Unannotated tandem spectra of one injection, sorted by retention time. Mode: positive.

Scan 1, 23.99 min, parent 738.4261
m/z,intensidad [%]
259.273,17
582.687,14
621.529,15
623.493,13
637.548,85
638.482,12
639.585,100
640.571,14
677.447,16
684.134,8
689.800,24
702.840,21
720.460,41
721.598,32

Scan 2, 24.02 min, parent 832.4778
m/z,intensidad [%]
281.310,20
355.242,69
503.399,32
636.699,23
648.059,33
721.346,23
745.882,29
754.724,20
790.514,26
796.860,36
814.720,100
815.671,33
819.484,23
823.737,22

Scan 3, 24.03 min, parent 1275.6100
m/z,intensidad [%]
525.469,9
526.457,9
527.333,7
581.523,27
582.538,35
583.430,24
637.552,66
638.531,100
639.524,58
640.287,4

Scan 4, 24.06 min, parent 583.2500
m/z,intensidad [%]
147.117,11
239.047,9
337.024,46
338.027,32
339.029,7
393.086,42
394.090,51
395.092,12
469.117,10
470.121,28
525.180,15
526.184,100
527.187,29
583.249,37

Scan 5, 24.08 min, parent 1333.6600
m/z,intensidad [%]
293.913,37
434.351,43
553.220,37
657.577,45
687.711,38
802.975,66
836.826,60
1092.462,100
1273.090,36
1288.933,60
1296.950,61
1315.268,48
1321.088,53
1325.259,99

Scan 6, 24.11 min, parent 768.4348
m/z,intensidad [%]
432.291,32
592.698,30
626.709,50
637.618,33
650.702,62
694.795,36
698.330,35
712.163,35
717.130,30
719.867,34
740.226,40
750.161,40
750.775,38
751.773,100

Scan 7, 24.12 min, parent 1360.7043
m/z,intensidad [%]
750.636,15
830.602,20
875.409,13
938.403,87
1027.828,22
1089.432,16
1098.814,34
1140.082,12
1192.820,56
1200.126,38
1280.219,17
1323.604,100
1333.458,14
1356.502,63

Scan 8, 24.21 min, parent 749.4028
m/z,intensidad [%]
352.948,30
371.209,30
564.500,40
578.148,31
594.717,90
619.087,33
624.927,29
630.546,32
636.670,62
637.531,67
704.920,30
714.703,53
716.459,48
731.598,100

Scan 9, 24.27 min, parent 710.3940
m/z,intensidad [%]
283.329,19
637.461,22
692.802,5
693.667,100

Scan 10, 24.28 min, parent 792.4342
m/z,intensidad [%]
533.177,20
605.768,26
606.664,35
607.828,100
637.514,65
659.596,20
660.639,21
661.448,22
678.788,20
748.639,19
758.058,28
774.438,55
775.063,41
775.808,28

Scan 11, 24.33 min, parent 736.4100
m/z,intensidad [%]
184.115,3
637.480,100
718.692,4
719.599,8

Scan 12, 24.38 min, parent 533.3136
m/z,intensidad [%]
377.393,11
392.479,10
419.406,10
420.445,100
421.462,19
477.548,3
515.573,24
516.522,3

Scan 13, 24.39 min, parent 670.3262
m/z,intensidad [%]
116.968,45
181.025,21
195.036,100
196.040,14
202.109,17
283.262,25
331.132,15
332.135,13
369.184,24
370.185,21
433.147,16
525.168,17
526.164,14
555.385,14

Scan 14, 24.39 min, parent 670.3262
m/z,intensidad [%]
195.091,5
196.141,5
597.386,66
610.543,4
611.711,4
613.465,12
614.468,12
638.494,11
640.600,11
651.829,4
653.403,100

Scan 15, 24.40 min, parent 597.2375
m/z,intensidad [%]
147.117,4
205.159,6
337.024,4
353.019,26
393.086,5
409.081,30
485.112,23
511.372,4
512.376,12
541.175,93
597.237,100

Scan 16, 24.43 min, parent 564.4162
m/z,intensidad [%]
480.539,100
481.288,6
508.529,43
546.572,5

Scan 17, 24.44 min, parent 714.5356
m/z,intensidad [%]
283.326,42
284.037,3
415.413,4
669.507,13
697.664,100

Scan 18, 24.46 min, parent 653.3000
m/z,intensidad [%]
163.112,3
181.026,3
205.158,30
313.120,5
337.023,12
369.182,15
393.085,24
485.112,12
510.369,6
541.173,68
565.419,13
566.417,4
597.235,100
653.293,19

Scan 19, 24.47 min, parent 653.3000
m/z,intensidad [%]
541.337,12
564.582,4
565.577,24
566.597,8
594.610,6
597.390,100
597.997,5
635.589,4

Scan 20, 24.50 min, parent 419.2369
m/z,intensidad [%]
117.132,36
193.221,19
219.270,8
221.226,49
297.267,100
297.885,12
363.293,8
401.422,12

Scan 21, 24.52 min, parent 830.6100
m/z,intensidad [%]
90.063,4
133.086,20
134.089,6
177.112,3
309.279,95
310.282,100
311.286,45

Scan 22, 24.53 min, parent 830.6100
m/z,intensidad [%]
813.744,100
814.423,4

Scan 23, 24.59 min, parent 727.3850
m/z,intensidad [%]
106.906,11
116.107,14
118.123,11
184.074,16
295.263,42
369.182,60
370.186,24
376.256,9
434.004,7
557.209,15
613.269,85
669.330,100
687.711,7
727.390,10

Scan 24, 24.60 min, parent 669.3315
m/z,intensidad [%]
181.026,16
245.094,7
283.109,11
313.120,29
339.172,3
369.182,99
383.198,4
501.143,4
557.207,53
613.269,100
669.332,48

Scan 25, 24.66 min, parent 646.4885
m/z,intensidad [%]
422.439,9
475.550,10
492.537,7
533.760,4
534.543,100
541.613,11
574.619,3
599.670,20
631.619,19

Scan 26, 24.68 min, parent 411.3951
m/z,intensidad [%]
99.135,46
156.177,9
181.172,6
217.125,24
221.233,20
285.330,8
323.661,7
327.334,6
337.178,17
350.848,8
355.374,100
368.788,15
392.803,53
394.486,31

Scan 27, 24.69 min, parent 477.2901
m/z,intensidad [%]
357.374,11
361.259,6
364.393,14
365.411,75
373.362,6
403.360,7
419.512,15
420.430,10
421.355,24
431.465,8
445.506,8
458.536,16
459.524,100
460.563,17

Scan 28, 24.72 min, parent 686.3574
m/z,intensidad [%]
343.167,4
355.264,4
429.348,12
430.305,13
431.258,26
546.509,17
574.611,4
641.648,4
646.677,5
667.841,7
668.820,18
669.588,100
670.551,6
678.221,10

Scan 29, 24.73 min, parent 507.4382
m/z,intensidad [%]
283.305,31
395.446,100
396.111,12
447.492,5
448.523,6
489.577,4

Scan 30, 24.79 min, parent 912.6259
m/z,intensidad [%]
227.245,100
309.363,20
310.324,4
431.441,4
487.527,4
894.673,6
895.834,58

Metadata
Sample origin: Homo sapiens
MS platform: LTQ Orbitrap Velos
Preparation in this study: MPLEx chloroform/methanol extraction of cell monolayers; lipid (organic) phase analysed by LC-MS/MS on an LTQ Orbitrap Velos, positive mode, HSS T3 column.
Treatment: mock infection
Time: 48 h
Material: primary human airway epithelial cells
Method: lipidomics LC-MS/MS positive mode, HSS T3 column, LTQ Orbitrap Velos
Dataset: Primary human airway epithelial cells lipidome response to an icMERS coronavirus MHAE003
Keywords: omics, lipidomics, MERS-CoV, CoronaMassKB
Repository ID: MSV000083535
